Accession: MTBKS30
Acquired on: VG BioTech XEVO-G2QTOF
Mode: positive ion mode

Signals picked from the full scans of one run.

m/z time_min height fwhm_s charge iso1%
182.961 13.58 2.8e2 6 - -
146.940 13.59 2.4e2 5 - -
186.981 13.59 1.5e2 5 - -
156.968 13.59 1.2e2 3 - -
140.997 13.62 1.4e2 4 - -
106.991 13.63 1.2e2 13 - -
117.934 13.63 3.0e2 17 - -
169.977 13.65 1.6e2 3 - -
202.943 13.65 1.3e2 2 - -
130.006 13.65 2.2e2 6 - -
241.884 13.65 2.0e2 2 - -
140.993 13.65 1.6e2 2 - -
97.971 13.66 3.0e2 3 - -
156.965 13.66 2.8e2 6 - -
100.932 13.66 1.3e2 5 - -
145.931 13.67 2.5e2 2 - -
202.951 13.67 1.5e2 2 - -
139.967 13.68 2.4e2 4 - -
186.985 13.70 1.3e2 4 - -
146.938 13.71 3.4e2 11 - -
107.953 13.71 1.9e2 2 - -
161.968 13.71 1.6e2 6 - -
158.003 13.71 2.8e2 14 1 19
161.971 13.72 1.7e2 5 - -
187.961 13.72 1.6e2 1 - -
107.949 13.73 3.5e2 4 - -
199.985 13.77 1.4e2 3 - -
153.126 13.77 1.4e2 3 - -
263.866 13.77 1.4e2 6 - -
182.958 13.77 2.2e2 4 - -
130.008 13.77 1.6e2 7 - -
131.927 13.77 1.4e2 4 - -
263.861 13.77 1.2e2 5 - -
218.865 13.77 1.2e2 4 - -
100.930 13.78 2.2e2 4 - -
156.963 13.78 1.8e2 2 - -
140.949 13.79 1.4e2 4 - -
111.968 13.79 1.3e2 5 - -
136.943 13.81 1.3e2 3 - -
142.955 13.82 2.9e2 2 - -
